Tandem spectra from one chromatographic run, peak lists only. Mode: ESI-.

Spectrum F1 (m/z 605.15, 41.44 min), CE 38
mz 409.17 intensity 17; mz 467.23 intensity 14; mz 468.46 intensity 11; mz 483.15 intensity 100; mz 484.18 intensity 38; mz 485.20 intensity 62; mz 486.15 intensity 15; mz 511.18 intensity 24; mz 512.28 intensity 10; mz 536.31 intensity 10; mz 536.93 intensity 24; mz 537.69 intensity 12; mz 587.25 intensity 18; mz 605.32 intensity 18

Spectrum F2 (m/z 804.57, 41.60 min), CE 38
mz 281.34 intensity 6; mz 560.68 intensity 5; mz 562.78 intensity 3; mz 668.04 intensity 7; mz 676.62 intensity 5; mz 678.67 intensity 9; mz 688.29 intensity 3; mz 735.50 intensity 4; mz 736.36 intensity 26; mz 744.45 intensity 100; mz 746.57 intensity 5; mz 766.96 intensity 2; mz 767.77 intensity 6; mz 786.80 intensity 2

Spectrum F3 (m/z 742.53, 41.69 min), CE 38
mz 281.35 intensity 100; mz 478.43 intensity 9; mz 606.06 intensity 5; mz 606.85 intensity 9; mz 616.51 intensity 12; mz 622.59 intensity 5; mz 624.49 intensity 14; mz 626.48 intensity 11; mz 673.26 intensity 5; mz 673.88 intensity 8; mz 674.51 intensity 28; mz 684.50 intensity 6; mz 698.94 intensity 5; mz 706.73 intensity 9

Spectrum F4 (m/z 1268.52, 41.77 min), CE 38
mz 771.27 intensity 39; mz 1171.65 intensity 46; mz 1217.28 intensity 35; mz 1222.38 intensity 66; mz 1228.12 intensity 100; mz 1232.73 intensity 63

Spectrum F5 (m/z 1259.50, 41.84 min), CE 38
mz 1163.52 intensity 8; mz 1164.55 intensity 2; mz 1165.54 intensity 5; mz 1185.50 intensity 3; mz 1187.36 intensity 6; mz 1190.37 intensity 2; mz 1199.43 intensity 5; mz 1200.56 intensity 5; mz 1201.53 intensity 10; mz 1221.43 intensity 54; mz 1222.44 intensity 37; mz 1223.42 intensity 100

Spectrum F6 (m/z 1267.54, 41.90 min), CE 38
mz 564.76 intensity 18; mz 1064.77 intensity 22; mz 1073.15 intensity 32; mz 1124.20 intensity 32; mz 1150.99 intensity 20; mz 1198.71 intensity 100; mz 1199.85 intensity 21; mz 1225.16 intensity 29; mz 1229.18 intensity 43; mz 1230.85 intensity 36; mz 1231.55 intensity 19; mz 1232.93 intensity 56; mz 1267.21 intensity 19

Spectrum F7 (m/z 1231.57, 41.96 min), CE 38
mz 1163.08 intensity 13; mz 1163.70 intensity 65; mz 1185.48 intensity 100

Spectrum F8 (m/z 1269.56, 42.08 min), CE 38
mz 1016.68 intensity 79; mz 1064.41 intensity 91; mz 1142.63 intensity 69; mz 1200.89 intensity 66; mz 1205.36 intensity 86; mz 1209.37 intensity 93; mz 1222.20 intensity 61; mz 1225.21 intensity 70; mz 1251.06 intensity 100

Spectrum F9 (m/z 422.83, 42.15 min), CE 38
mz 218.92 intensity 6; mz 286.81 intensity 100; mz 296.80 intensity 17; mz 328.79 intensity 3; mz 337.22 intensity 3; mz 354.73 intensity 26; mz 362.15 intensity 4; mz 363.19 intensity 4; mz 364.63 intensity 3; mz 365.44 intensity 4; mz 378.24 intensity 4; mz 379.20 intensity 4; mz 395.13 intensity 3; mz 404.73 intensity 3

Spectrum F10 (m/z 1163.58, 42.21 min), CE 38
mz 803.44 intensity 6; mz 821.44 intensity 25; mz 822.58 intensity 8; mz 839.49 intensity 18; mz 840.48 intensity 4; mz 983.48 intensity 100; mz 984.55 intensity 31; mz 1001.51 intensity 64; mz 1002.53 intensity 22

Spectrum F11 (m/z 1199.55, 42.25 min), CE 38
mz 1163.54 intensity 100

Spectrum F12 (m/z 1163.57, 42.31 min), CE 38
mz 803.47 intensity 5; mz 821.45 intensity 23; mz 822.46 intensity 7; mz 839.52 intensity 19; mz 840.61 intensity 4; mz 983.49 intensity 100; mz 984.54 intensity 32; mz 1001.51 intensity 60; mz 1002.62 intensity 19

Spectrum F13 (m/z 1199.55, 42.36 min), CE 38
mz 1163.54 intensity 100

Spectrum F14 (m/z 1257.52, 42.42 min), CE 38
mz 1163.63 intensity 10; mz 1185.60 intensity 4; mz 1199.48 intensity 14; mz 1221.41 intensity 100

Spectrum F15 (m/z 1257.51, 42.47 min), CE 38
mz 1163.65 intensity 13; mz 1185.48 intensity 4; mz 1188.85 intensity 3; mz 1199.44 intensity 16; mz 1220.93 intensity 19; mz 1221.61 intensity 100

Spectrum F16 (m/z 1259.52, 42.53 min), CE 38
mz 1163.65 intensity 6; mz 1164.98 intensity 3; mz 1165.67 intensity 4; mz 1190.57 intensity 2; mz 1199.62 intensity 5; mz 1201.34 intensity 15; mz 1221.38 intensity 49; mz 1222.59 intensity 38; mz 1223.44 intensity 100

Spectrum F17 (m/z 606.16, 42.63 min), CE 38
mz 409.23 intensity 16; mz 468.16 intensity 11; mz 470.81 intensity 20; mz 483.22 intensity 56; mz 484.21 intensity 63; mz 485.21 intensity 81; mz 486.19 intensity 33; mz 511.22 intensity 20; mz 537.62 intensity 42; mz 538.60 intensity 56; mz 561.27 intensity 11; mz 587.20 intensity 100; mz 588.22 intensity 14; mz 606.32 intensity 14

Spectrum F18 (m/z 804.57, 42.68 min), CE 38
mz 560.73 intensity 2; mz 562.72 intensity 3; mz 570.65 intensity 3; mz 667.84 intensity 3; mz 668.62 intensity 5; mz 676.47 intensity 4; mz 678.37 intensity 8; mz 686.39 intensity 5; mz 688.61 intensity 5; mz 736.28 intensity 25; mz 744.51 intensity 100; mz 745.77 intensity 2; mz 766.67 intensity 5; mz 767.80 intensity 5

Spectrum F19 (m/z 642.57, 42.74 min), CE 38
mz 387.37 intensity 91; mz 388.37 intensity 25; mz 389.37 intensity 9; mz 506.08 intensity 12; mz 506.80 intensity 32; mz 516.61 intensity 11; mz 574.56 intensity 100; mz 582.18 intensity 9; mz 583.35 intensity 8; mz 596.82 intensity 13; mz 598.50 intensity 9; mz 625.60 intensity 91; mz 626.59 intensity 50; mz 627.69 intensity 19

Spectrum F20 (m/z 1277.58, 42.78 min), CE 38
mz 556.43 intensity 40; mz 742.85 intensity 89; mz 1045.52 intensity 47; mz 1072.58 intensity 82; mz 1163.58 intensity 67; mz 1193.76 intensity 42; mz 1208.81 intensity 77; mz 1213.21 intensity 67; mz 1218.26 intensity 100; mz 1230.64 intensity 40; mz 1256.89 intensity 60

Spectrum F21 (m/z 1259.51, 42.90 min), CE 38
mz 1163.42 intensity 8; mz 1165.08 intensity 4; mz 1165.77 intensity 4; mz 1199.41 intensity 7; mz 1200.36 intensity 4; mz 1201.83 intensity 4; mz 1221.44 intensity 56; mz 1222.48 intensity 46; mz 1223.45 intensity 100

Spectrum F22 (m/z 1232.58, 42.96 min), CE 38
mz 1163.58 intensity 77; mz 1164.64 intensity 57; mz 1185.49 intensity 100; mz 1186.53 intensity 91

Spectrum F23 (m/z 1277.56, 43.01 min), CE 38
mz 479.11 intensity 55; mz 604.75 intensity 49; mz 1012.56 intensity 54; mz 1081.37 intensity 100; mz 1114.23 intensity 44; mz 1115.76 intensity 60; mz 1152.95 intensity 59; mz 1165.67 intensity 75; mz 1198.84 intensity 52; mz 1208.64 intensity 51; mz 1209.75 intensity 89; mz 1216.45 intensity 49; mz 1234.65 intensity 81; mz 1239.39 intensity 59

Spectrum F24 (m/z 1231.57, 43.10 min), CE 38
mz 1162.93 intensity 7; mz 1163.64 intensity 56; mz 1185.51 intensity 100

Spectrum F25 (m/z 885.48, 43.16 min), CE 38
mz 281.46 intensity 12; mz 680.84 intensity 13; mz 748.65 intensity 50; mz 756.55 intensity 11; mz 758.86 intensity 23; mz 800.46 intensity 12; mz 816.02 intensity 21; mz 816.67 intensity 100; mz 817.62 intensity 21; mz 830.90 intensity 13; mz 838.75 intensity 21; mz 839.52 intensity 36; mz 849.24 intensity 18; mz 866.49 intensity 11

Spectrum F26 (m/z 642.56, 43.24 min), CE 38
mz 387.37 intensity 100; mz 388.36 intensity 26; mz 389.48 intensity 9; mz 505.91 intensity 9; mz 506.89 intensity 23; mz 516.50 intensity 15; mz 517.21 intensity 10; mz 573.90 intensity 25; mz 574.65 intensity 100; mz 583.22 intensity 9; mz 623.13 intensity 8; mz 625.63 intensity 79; mz 626.71 intensity 37; mz 627.72 intensity 10

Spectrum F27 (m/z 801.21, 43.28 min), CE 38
mz 281.33 intensity 17; mz 562.64 intensity 13; mz 564.66 intensity 23; mz 566.61 intensity 18; mz 664.66 intensity 28; mz 674.53 intensity 34; mz 682.33 intensity 33; mz 684.45 intensity 32; mz 732.58 intensity 100; mz 740.52 intensity 17; mz 742.49 intensity 53; mz 743.39 intensity 17; mz 757.38 intensity 14; mz 758.32 intensity 11

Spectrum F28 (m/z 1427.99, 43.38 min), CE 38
mz 671.59 intensity 77; mz 983.73 intensity 64; mz 1056.60 intensity 55; mz 1163.45 intensity 96; mz 1380.47 intensity 55; mz 1384.01 intensity 100

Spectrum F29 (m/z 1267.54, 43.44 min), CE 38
mz 404.38 intensity 24; mz 985.32 intensity 24; mz 1013.03 intensity 25; mz 1107.01 intensity 35; mz 1167.06 intensity 22; mz 1178.72 intensity 33; mz 1187.22 intensity 30; mz 1196.07 intensity 20; mz 1198.78 intensity 38; mz 1207.73 intensity 100; mz 1229.16 intensity 45; mz 1231.27 intensity 41; mz 1231.94 intensity 28

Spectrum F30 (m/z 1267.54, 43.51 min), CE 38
mz 700.70 intensity 53; mz 950.78 intensity 64; mz 1009.37 intensity 92; mz 1140.33 intensity 64; mz 1185.48 intensity 50; mz 1211.96 intensity 69; mz 1223.39 intensity 98; mz 1224.16 intensity 100; mz 1240.23 intensity 60

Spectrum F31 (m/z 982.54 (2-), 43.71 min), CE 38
mz 716.45 intensity 90; mz 717.41 intensity 39; mz 938.04 intensity 9; mz 961.28 intensity 13; mz 964.34 intensity 26; mz 965.33 intensity 15; mz 966.26 intensity 8; mz 968.23 intensity 8; mz 970.60 intensity 10; mz 973.05 intensity 28; mz 973.76 intensity 13; mz 1229.69 intensity 100; mz 1230.68 intensity 65; mz 1231.74 intensity 27

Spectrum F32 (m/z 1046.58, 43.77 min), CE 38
mz 915.38 intensity 4; mz 927.43 intensity 3; mz 929.34 intensity 2; mz 986.44 intensity 100; mz 1029.71 intensity 3; mz 1033.14 intensity 2; mz 1034.14 intensity 3

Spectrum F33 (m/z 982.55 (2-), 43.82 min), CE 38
mz 716.47 intensity 100; mz 717.51 intensity 36; mz 796.06 intensity 10; mz 938.31 intensity 11; mz 952.13 intensity 14; mz 961.33 intensity 29; mz 964.42 intensity 83; mz 965.65 intensity 44; mz 970.10 intensity 17; mz 973.01 intensity 24; mz 973.83 intensity 34; mz 1229.69 intensity 95; mz 1230.68 intensity 74; mz 1231.78 intensity 21

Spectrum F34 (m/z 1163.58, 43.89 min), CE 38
mz 803.42 intensity 5; mz 821.47 intensity 25; mz 822.49 intensity 7; mz 839.46 intensity 19; mz 840.58 intensity 7; mz 983.51 intensity 100; mz 984.54 intensity 33; mz 1001.51 intensity 62; mz 1002.55 intensity 22; mz 1145.12 intensity 3; mz 1145.73 intensity 3; mz 1152.38 intensity 2

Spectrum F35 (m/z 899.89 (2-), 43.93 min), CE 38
mz 282.21 intensity 3; mz 436.33 intensity 3; mz 749.62 intensity 2; mz 828.66 intensity 3; mz 864.23 intensity 6; mz 870.29 intensity 4; mz 879.17 intensity 8; mz 885.22 intensity 100; mz 886.10 intensity 11; mz 890.90 intensity 6; mz 891.59 intensity 4; mz 1345.50 intensity 3; mz 1499.62 intensity 7; mz 1500.64 intensity 6

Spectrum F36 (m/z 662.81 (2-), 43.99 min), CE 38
mz 531.35 intensity 2; mz 540.05 intensity 11; mz 581.09 intensity 2; mz 583.38 intensity 4; mz 645.20 intensity 20; mz 646.17 intensity 4; mz 654.14 intensity 100; mz 655.00 intensity 14; mz 825.50 intensity 3; mz 1033.51 intensity 2

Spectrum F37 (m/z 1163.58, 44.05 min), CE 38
mz 803.48 intensity 6; mz 821.45 intensity 27; mz 822.50 intensity 7; mz 839.51 intensity 18; mz 840.55 intensity 5; mz 983.50 intensity 100; mz 984.62 intensity 31; mz 1001.51 intensity 63; mz 1002.65 intensity 20; mz 1145.63 intensity 4

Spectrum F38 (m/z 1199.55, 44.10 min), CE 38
mz 1163.53 intensity 100; mz 1181.40 intensity 6; mz 1182.18 intensity 9; mz 1184.65 intensity 2; mz 1187.62 intensity 9

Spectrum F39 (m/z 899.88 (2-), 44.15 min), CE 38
mz 436.30 intensity 4; mz 860.37 intensity 4; mz 864.09 intensity 11; mz 870.19 intensity 8; mz 879.12 intensity 16; mz 881.58 intensity 6; mz 882.78 intensity 10; mz 884.97 intensity 90; mz 885.67 intensity 100; mz 886.58 intensity 4; mz 889.21 intensity 4; mz 891.13 intensity 22; mz 1499.65 intensity 8; mz 1500.67 intensity 8

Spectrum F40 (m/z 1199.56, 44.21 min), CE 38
mz 1163.54 intensity 100; mz 1181.29 intensity 5; mz 1182.04 intensity 6; mz 1183.24 intensity 2; mz 1187.66 intensity 8

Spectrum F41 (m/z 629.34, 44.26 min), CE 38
mz 369.30 intensity 5; mz 482.34 intensity 49; mz 560.63 intensity 4; mz 585.20 intensity 2; mz 593.43 intensity 19; mz 611.36 intensity 100; mz 612.29 intensity 4

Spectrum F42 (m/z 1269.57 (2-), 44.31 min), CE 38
mz 1196.08 intensity 5; mz 1238.84 intensity 6; mz 1242.64 intensity 12; mz 1243.49 intensity 9; mz 1245.19 intensity 9; mz 1246.99 intensity 9; mz 1248.25 intensity 13; mz 1249.80 intensity 76; mz 1251.91 intensity 10; mz 1253.63 intensity 20; mz 1254.29 intensity 100; mz 1256.28 intensity 31; mz 1257.64 intensity 14; mz 1369.60 intensity 7

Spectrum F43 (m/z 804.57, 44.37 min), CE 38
mz 281.30 intensity 3; mz 529.39 intensity 3; mz 744.58 intensity 100; mz 760.37 intensity 2; mz 774.39 intensity 5; mz 786.29 intensity 5; mz 787.23 intensity 3; mz 791.87 intensity 4; mz 794.80 intensity 3

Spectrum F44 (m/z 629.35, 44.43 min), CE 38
mz 354.32 intensity 2; mz 369.34 intensity 6; mz 482.34 intensity 46; mz 483.43 intensity 2; mz 500.43 intensity 2; mz 560.79 intensity 5; mz 593.42 intensity 19; mz 598.42 intensity 2; mz 599.38 intensity 2; mz 607.46 intensity 3; mz 611.34 intensity 100; mz 612.35 intensity 5

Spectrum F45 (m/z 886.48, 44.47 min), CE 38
mz 750.26 intensity 29; mz 751.67 intensity 24; mz 818.33 intensity 66; mz 840.49 intensity 98; mz 841.41 intensity 43; mz 862.60 intensity 28; mz 863.68 intensity 25; mz 867.36 intensity 48; mz 868.86 intensity 42; mz 869.89 intensity 43; mz 870.93 intensity 35; mz 873.32 intensity 61; mz 875.18 intensity 100; mz 876.57 intensity 77

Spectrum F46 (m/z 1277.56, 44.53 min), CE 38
mz 1046.75 intensity 31; mz 1078.99 intensity 33; mz 1185.90 intensity 35; mz 1203.69 intensity 35; mz 1229.07 intensity 34; mz 1234.63 intensity 29; mz 1235.63 intensity 31; mz 1247.70 intensity 35; mz 1257.74 intensity 52; mz 1260.21 intensity 49; mz 1262.49 intensity 100; mz 1263.23 intensity 59; mz 1264.16 intensity 40; mz 1265.45 intensity 73

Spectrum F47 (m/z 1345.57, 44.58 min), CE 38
mz 629.13 intensity 73; mz 1040.47 intensity 42; mz 1094.74 intensity 57; mz 1250.59 intensity 44; mz 1265.40 intensity 42; mz 1304.51 intensity 47; mz 1311.70 intensity 57; mz 1321.46 intensity 78; mz 1326.31 intensity 100; mz 1327.10 intensity 57; mz 1327.94 intensity 95; mz 1330.29 intensity 52; mz 1333.60 intensity 39; mz 1336.26 intensity 74

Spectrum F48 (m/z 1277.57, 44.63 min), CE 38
mz 828.98 intensity 24; mz 1211.70 intensity 48; mz 1233.45 intensity 25; mz 1237.55 intensity 37; mz 1241.32 intensity 38; mz 1247.66 intensity 25; mz 1250.46 intensity 27; mz 1252.89 intensity 100; mz 1254.89 intensity 24; mz 1256.43 intensity 71; mz 1257.48 intensity 77; mz 1258.59 intensity 66; mz 1261.12 intensity 76; mz 1262.28 intensity 95

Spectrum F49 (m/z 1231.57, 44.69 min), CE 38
mz 1163.60 intensity 74; mz 1185.55 intensity 100; mz 1213.81 intensity 2

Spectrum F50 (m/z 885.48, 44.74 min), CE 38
mz 816.57 intensity 18; mz 824.36 intensity 10; mz 838.81 intensity 14; mz 839.45 intensity 65; mz 840.55 intensity 21; mz 848.51 intensity 16; mz 853.47 intensity 18; mz 854.98 intensity 12; mz 863.61 intensity 19; mz 866.79 intensity 16; mz 869.34 intensity 13; mz 870.32 intensity 25; mz 874.13 intensity 29; mz 875.71 intensity 100

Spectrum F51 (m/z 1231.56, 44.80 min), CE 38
mz 1163.61 intensity 55; mz 1185.50 intensity 100

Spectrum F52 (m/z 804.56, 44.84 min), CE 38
mz 281.35 intensity 3; mz 529.35 intensity 3; mz 736.22 intensity 3; mz 743.90 intensity 6; mz 744.55 intensity 100; mz 760.54 intensity 2; mz 774.56 intensity 3; mz 775.57 intensity 6; mz 786.34 intensity 5; mz 791.21 intensity 3; mz 792.81 intensity 5; mz 793.75 intensity 4

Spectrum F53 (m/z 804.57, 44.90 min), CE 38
mz 529.28 intensity 3; mz 744.50 intensity 100; mz 774.45 intensity 7; mz 786.45 intensity 4; mz 787.40 intensity 2; mz 790.40 intensity 3; mz 792.12 intensity 2; mz 792.95 intensity 3

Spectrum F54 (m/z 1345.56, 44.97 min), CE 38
mz 1176.90 intensity 46; mz 1203.51 intensity 33; mz 1215.19 intensity 50; mz 1247.34 intensity 39; mz 1299.74 intensity 60; mz 1302.23 intensity 31; mz 1303.02 intensity 52; mz 1312.65 intensity 41; mz 1314.02 intensity 63; mz 1318.91 intensity 100; mz 1323.37 intensity 43; mz 1326.73 intensity 54; mz 1327.56 intensity 86; mz 1330.41 intensity 44

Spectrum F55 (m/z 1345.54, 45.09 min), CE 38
mz 642.47 intensity 31; mz 1067.60 intensity 40; mz 1132.38 intensity 32; mz 1140.32 intensity 43; mz 1213.90 intensity 73; mz 1293.88 intensity 69; mz 1304.65 intensity 29; mz 1305.42 intensity 29; mz 1306.88 intensity 28; mz 1309.07 intensity 42; mz 1315.22 intensity 52; mz 1321.36 intensity 47; mz 1327.85 intensity 100; mz 1333.97 intensity 83

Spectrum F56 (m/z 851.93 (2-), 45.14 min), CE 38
mz 729.03 intensity 9; mz 773.72 intensity 8; mz 821.34 intensity 14; mz 822.03 intensity 11; mz 827.84 intensity 46; mz 829.09 intensity 25; mz 830.43 intensity 12; mz 831.34 intensity 10; mz 833.43 intensity 18; mz 834.46 intensity 16; mz 836.40 intensity 47; mz 837.20 intensity 54; mz 842.45 intensity 100; mz 843.25 intensity 76

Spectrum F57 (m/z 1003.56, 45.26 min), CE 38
mz 643.44 intensity 12; mz 661.60 intensity 12; mz 679.56 intensity 28; mz 822.43 intensity 13; mz 823.50 intensity 100; mz 824.59 intensity 29; mz 841.48 intensity 67; mz 842.61 intensity 22; mz 958.32 intensity 9; mz 980.92 intensity 20; mz 984.54 intensity 14; mz 986.31 intensity 12; mz 990.12 intensity 12; mz 992.12 intensity 10

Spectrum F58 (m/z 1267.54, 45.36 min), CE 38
mz 914.22 intensity 15; mz 932.17 intensity 18; mz 1222.97 intensity 19; mz 1223.94 intensity 30; mz 1236.23 intensity 26; mz 1240.74 intensity 45; mz 1246.43 intensity 46; mz 1248.59 intensity 100; mz 1249.47 intensity 56; mz 1250.08 intensity 28; mz 1250.69 intensity 21; mz 1251.77 intensity 22; mz 1253.57 intensity 21; mz 1254.28 intensity 57

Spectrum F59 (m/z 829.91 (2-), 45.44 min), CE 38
mz 737.42 intensity 13; mz 751.40 intensity 12; mz 752.07 intensity 12; mz 793.50 intensity 11; mz 807.12 intensity 13; mz 808.51 intensity 28; mz 809.64 intensity 10; mz 811.40 intensity 14; mz 812.36 intensity 11; mz 814.68 intensity 100; mz 815.52 intensity 30; mz 820.74 intensity 39; mz 821.63 intensity 15; mz 1143.51 intensity 15

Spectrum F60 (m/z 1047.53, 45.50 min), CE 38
mz 910.54 intensity 14; mz 978.65 intensity 15; mz 979.72 intensity 13; mz 986.02 intensity 28; mz 986.63 intensity 73; mz 987.54 intensity 31; mz 1001.49 intensity 100; mz 1002.46 intensity 27; mz 1010.48 intensity 15; mz 1024.41 intensity 14; mz 1025.07 intensity 18; mz 1027.99 intensity 14; mz 1029.01 intensity 19; mz 1030.61 intensity 13

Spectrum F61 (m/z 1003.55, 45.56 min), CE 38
mz 643.39 intensity 10; mz 661.35 intensity 22; mz 662.58 intensity 12; mz 679.56 intensity 20; mz 822.84 intensity 24; mz 823.52 intensity 100; mz 824.42 intensity 29; mz 840.34 intensity 11; mz 841.50 intensity 85; mz 842.62 intensity 25; mz 981.67 intensity 11; mz 984.67 intensity 25; mz 985.57 intensity 15; mz 991.08 intensity 15

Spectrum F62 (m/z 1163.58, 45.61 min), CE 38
mz 803.46 intensity 4; mz 821.44 intensity 25; mz 822.56 intensity 5; mz 839.49 intensity 18; mz 840.56 intensity 3; mz 983.52 intensity 100; mz 984.55 intensity 19; mz 1001.50 intensity 66; mz 1002.53 intensity 13

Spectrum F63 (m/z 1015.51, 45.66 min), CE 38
mz 839.59 intensity 31; mz 982.55 intensity 17; mz 984.95 intensity 16; mz 987.13 intensity 25; mz 988.44 intensity 16; mz 993.59 intensity 20; mz 994.65 intensity 45; mz 996.40 intensity 36; mz 997.54 intensity 68; mz 998.50 intensity 42; mz 999.68 intensity 49; mz 1000.42 intensity 28; mz 1003.36 intensity 100; mz 1005.19 intensity 18

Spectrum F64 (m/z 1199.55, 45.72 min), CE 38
mz 1163.53 intensity 100

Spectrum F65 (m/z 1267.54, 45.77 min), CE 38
mz 634.54 intensity 29; mz 834.35 intensity 44; mz 1078.84 intensity 27; mz 1106.00 intensity 29; mz 1196.02 intensity 37; mz 1206.85 intensity 39; mz 1221.31 intensity 39; mz 1222.57 intensity 34; mz 1224.03 intensity 58; mz 1229.60 intensity 31; mz 1230.92 intensity 34; mz 1235.15 intensity 39; mz 1246.78 intensity 72; mz 1248.86 intensity 100

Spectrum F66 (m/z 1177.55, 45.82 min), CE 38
mz 767.34 intensity 28; mz 839.64 intensity 12; mz 997.49 intensity 13; mz 1001.46 intensity 69; mz 1002.49 intensity 27; mz 1015.52 intensity 37; mz 1016.55 intensity 24; mz 1017.49 intensity 11; mz 1071.52 intensity 11; mz 1154.63 intensity 14; mz 1159.11 intensity 48; mz 1159.73 intensity 100; mz 1160.61 intensity 59; mz 1161.69 intensity 10

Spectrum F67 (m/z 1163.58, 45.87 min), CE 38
mz 803.44 intensity 5; mz 821.45 intensity 24; mz 822.48 intensity 4; mz 839.49 intensity 17; mz 840.62 intensity 3; mz 983.49 intensity 100; mz 984.53 intensity 17; mz 1001.52 intensity 63; mz 1002.64 intensity 10

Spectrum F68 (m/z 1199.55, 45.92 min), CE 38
mz 1163.55 intensity 100

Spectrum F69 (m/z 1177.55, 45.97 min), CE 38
mz 767.49 intensity 16; mz 839.49 intensity 8; mz 997.23 intensity 8; mz 1001.45 intensity 71; mz 1002.57 intensity 32; mz 1015.57 intensity 31; mz 1016.62 intensity 20; mz 1043.72 intensity 9; mz 1071.39 intensity 10; mz 1115.42 intensity 6; mz 1141.30 intensity 7; mz 1154.78 intensity 12; mz 1159.46 intensity 100; mz 1160.64 intensity 53

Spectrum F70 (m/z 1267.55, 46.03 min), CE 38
mz 995.28 intensity 22; mz 1063.14 intensity 20; mz 1209.99 intensity 22; mz 1229.03 intensity 56; mz 1234.02 intensity 50; mz 1235.48 intensity 21; mz 1236.73 intensity 22; mz 1244.87 intensity 31; mz 1245.63 intensity 29; mz 1247.19 intensity 50; mz 1249.06 intensity 100; mz 1249.95 intensity 67; mz 1252.10 intensity 26; mz 1252.85 intensity 53

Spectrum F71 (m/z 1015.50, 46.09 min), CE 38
mz 839.48 intensity 59; mz 853.53 intensity 38; mz 895.48 intensity 14; mz 947.28 intensity 18; mz 985.48 intensity 18; mz 990.86 intensity 27; mz 995.02 intensity 25; mz 996.46 intensity 36; mz 997.50 intensity 98; mz 998.50 intensity 66; mz 999.87 intensity 100; mz 1000.74 intensity 22; mz 1003.37 intensity 74; mz 1004.94 intensity 25

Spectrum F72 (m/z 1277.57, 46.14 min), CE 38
mz 952.48 intensity 28; mz 1097.60 intensity 29; mz 1166.00 intensity 38; mz 1187.46 intensity 24; mz 1233.39 intensity 45; mz 1241.48 intensity 23; mz 1246.63 intensity 22; mz 1247.61 intensity 56; mz 1252.92 intensity 25; mz 1255.03 intensity 48; mz 1256.56 intensity 40; mz 1258.73 intensity 54; mz 1259.59 intensity 68; mz 1263.29 intensity 100

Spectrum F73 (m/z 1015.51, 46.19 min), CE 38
mz 839.59 intensity 23; mz 853.53 intensity 54; mz 854.54 intensity 20; mz 970.75 intensity 26; mz 980.27 intensity 18; mz 992.63 intensity 17; mz 994.97 intensity 32; mz 996.19 intensity 27; mz 997.58 intensity 100; mz 998.48 intensity 52; mz 999.62 intensity 50; mz 1000.31 intensity 39; mz 1002.92 intensity 44; mz 1003.69 intensity 78

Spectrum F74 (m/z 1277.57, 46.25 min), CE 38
mz 1059.31 intensity 26; mz 1117.20 intensity 27; mz 1164.92 intensity 24; mz 1165.71 intensity 98; mz 1224.08 intensity 24; mz 1224.81 intensity 26; mz 1231.95 intensity 50; mz 1239.45 intensity 25; mz 1242.75 intensity 43; mz 1251.15 intensity 45; mz 1257.55 intensity 90; mz 1259.62 intensity 100; mz 1260.84 intensity 32; mz 1262.48 intensity 35

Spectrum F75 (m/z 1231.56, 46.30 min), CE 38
mz 1163.06 intensity 6; mz 1163.68 intensity 58; mz 1185.49 intensity 100

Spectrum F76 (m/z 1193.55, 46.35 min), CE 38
mz 1001.61 intensity 38; mz 1015.76 intensity 33; mz 1016.60 intensity 73; mz 1017.60 intensity 24; mz 1018.86 intensity 8; mz 1043.49 intensity 31; mz 1057.37 intensity 9; mz 1058.21 intensity 9; mz 1148.50 intensity 9; mz 1174.68 intensity 100; mz 1175.63 intensity 54; mz 1176.55 intensity 20; mz 1180.49 intensity 79; mz 1181.24 intensity 35

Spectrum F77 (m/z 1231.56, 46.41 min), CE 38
mz 1163.54 intensity 71; mz 1184.95 intensity 8; mz 1185.55 intensity 100

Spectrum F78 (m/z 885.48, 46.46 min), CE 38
mz 692.49 intensity 27; mz 816.91 intensity 15; mz 823.44 intensity 12; mz 839.50 intensity 100; mz 841.66 intensity 11; mz 844.66 intensity 17; mz 853.43 intensity 14; mz 862.62 intensity 13; mz 866.64 intensity 46; mz 867.65 intensity 19; mz 868.33 intensity 14; mz 873.80 intensity 11; mz 875.48 intensity 74; mz 876.57 intensity 31

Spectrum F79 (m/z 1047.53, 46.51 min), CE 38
mz 853.42 intensity 15; mz 854.58 intensity 76; mz 855.58 intensity 63; mz 856.43 intensity 20; mz 896.53 intensity 27; mz 910.50 intensity 42; mz 986.39 intensity 36; mz 987.52 intensity 32; mz 1001.48 intensity 100; mz 1023.63 intensity 15; mz 1024.73 intensity 15; mz 1028.49 intensity 28; mz 1029.60 intensity 17; mz 1030.54 intensity 14

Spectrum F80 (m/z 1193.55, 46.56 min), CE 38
mz 1001.49 intensity 42; mz 1012.88 intensity 10; mz 1015.64 intensity 30; mz 1016.58 intensity 100; mz 1017.58 intensity 30; mz 1018.65 intensity 12; mz 1030.85 intensity 11; mz 1043.58 intensity 43; mz 1148.61 intensity 10; mz 1174.61 intensity 92; mz 1175.62 intensity 75; mz 1178.26 intensity 16; mz 1180.67 intensity 75; mz 1181.44 intensity 13

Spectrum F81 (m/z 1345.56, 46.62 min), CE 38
mz 763.36 intensity 21; mz 1210.86 intensity 13; mz 1259.55 intensity 13; mz 1280.22 intensity 17; mz 1296.00 intensity 40; mz 1300.78 intensity 12; mz 1301.46 intensity 50; mz 1309.53 intensity 17; mz 1323.27 intensity 32; mz 1326.51 intensity 16; mz 1327.57 intensity 40; mz 1328.32 intensity 17; mz 1330.42 intensity 100; mz 1331.02 intensity 26

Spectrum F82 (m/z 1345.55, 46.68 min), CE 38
mz 1014.72 intensity 40; mz 1059.92 intensity 29; mz 1213.05 intensity 33; mz 1259.36 intensity 24; mz 1287.56 intensity 30; mz 1289.84 intensity 48; mz 1300.76 intensity 26; mz 1306.78 intensity 31; mz 1312.09 intensity 29; mz 1323.18 intensity 82; mz 1326.92 intensity 100; mz 1330.31 intensity 36; mz 1332.90 intensity 55; mz 1334.82 intensity 32

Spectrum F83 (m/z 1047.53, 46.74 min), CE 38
mz 853.57 intensity 24; mz 854.51 intensity 90; mz 855.52 intensity 58; mz 856.64 intensity 18; mz 896.49 intensity 27; mz 910.49 intensity 33; mz 986.53 intensity 38; mz 987.67 intensity 23; mz 1001.52 intensity 100; mz 1002.69 intensity 18; mz 1006.64 intensity 18; mz 1025.97 intensity 22; mz 1028.58 intensity 18; mz 1036.46 intensity 17

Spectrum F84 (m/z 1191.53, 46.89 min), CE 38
mz 1001.47 intensity 41; mz 1013.46 intensity 6; mz 1015.65 intensity 16; mz 1016.56 intensity 100; mz 1017.59 intensity 35; mz 1043.46 intensity 31; mz 1057.57 intensity 7; mz 1130.59 intensity 7; mz 1148.52 intensity 9; mz 1164.69 intensity 8; mz 1171.37 intensity 7; mz 1174.51 intensity 65; mz 1175.53 intensity 59; mz 1180.54 intensity 57

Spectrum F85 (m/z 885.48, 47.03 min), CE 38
mz 692.46 intensity 18; mz 734.48 intensity 16; mz 839.53 intensity 100; mz 840.80 intensity 12; mz 841.74 intensity 13; mz 855.30 intensity 14; mz 862.64 intensity 13; mz 863.51 intensity 14; mz 864.15 intensity 21; mz 866.46 intensity 29; mz 867.45 intensity 16; mz 870.77 intensity 35; mz 873.04 intensity 14; mz 875.58 intensity 73

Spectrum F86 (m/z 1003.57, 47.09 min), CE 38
mz 661.45 intensity 16; mz 679.39 intensity 16; mz 823.38 intensity 100; mz 824.61 intensity 24; mz 840.51 intensity 11; mz 841.54 intensity 50; mz 842.68 intensity 17; mz 971.94 intensity 6; mz 972.83 intensity 16; mz 979.48 intensity 8; mz 981.22 intensity 13; mz 984.62 intensity 12; mz 985.63 intensity 11; mz 991.64 intensity 9

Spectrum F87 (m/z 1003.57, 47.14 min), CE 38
mz 643.44 intensity 9; mz 661.49 intensity 12; mz 679.63 intensity 20; mz 822.28 intensity 25; mz 823.52 intensity 100; mz 824.62 intensity 31; mz 840.94 intensity 23; mz 841.64 intensity 40; mz 842.48 intensity 15; mz 959.51 intensity 8; mz 980.66 intensity 10; mz 981.63 intensity 13; mz 983.83 intensity 9; mz 985.66 intensity 10

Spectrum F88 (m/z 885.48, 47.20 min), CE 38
mz 692.22 intensity 11; mz 816.58 intensity 22; mz 827.30 intensity 11; mz 839.44 intensity 100; mz 840.45 intensity 11; mz 841.66 intensity 18; mz 854.14 intensity 13; mz 862.30 intensity 15; mz 863.22 intensity 10; mz 864.21 intensity 27; mz 867.30 intensity 29; mz 872.66 intensity 12; mz 875.38 intensity 45; mz 875.99 intensity 51

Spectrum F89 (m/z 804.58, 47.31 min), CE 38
mz 529.23 intensity 3; mz 677.24 intensity 2; mz 744.51 intensity 100; mz 759.64 intensity 3; mz 774.16 intensity 7; mz 775.18 intensity 4; mz 777.58 intensity 4; mz 782.11 intensity 4; mz 785.99 intensity 8; mz 786.84 intensity 4; mz 790.10 intensity 3; mz 792.98 intensity 3; mz 795.43 intensity 3; mz 796.27 intensity 4

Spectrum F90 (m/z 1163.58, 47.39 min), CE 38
mz 803.48 intensity 5; mz 821.44 intensity 23; mz 822.44 intensity 4; mz 839.47 intensity 17; mz 840.61 intensity 3; mz 909.54 intensity 2; mz 983.51 intensity 100; mz 984.53 intensity 14; mz 1001.48 intensity 60; mz 1002.52 intensity 9

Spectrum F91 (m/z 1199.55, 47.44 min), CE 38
mz 1163.56 intensity 100

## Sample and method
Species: Homo sapiens
Instrument: Thermo LTQ XL
Preparation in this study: Purified complex in detergent, buffer-exchanged into ammonium acetate; lipids extracted and reconstituted in acetonitrile/water and isopropanol with ammonium formate; reversed-phase C18 LC-MS/MS on a Thermo LTQ XL.
Study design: Lipidomics of phospholipids co-purified with the human LAT1-4F2hc amino acid transporter complex expressed in HEK cells. Untreated complex is compared with a progressively delipidated complex to tell which lipids bind most tightly.
Sample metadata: method: reversed phase C18, LC-MS/MS, Thermo LTQ XL; material: LAT1-4F2hc complex purified from HEK cells; treatment: untreated; genotype: wild type
Dataset: LAT1-4F2hc Lipidomics
Repository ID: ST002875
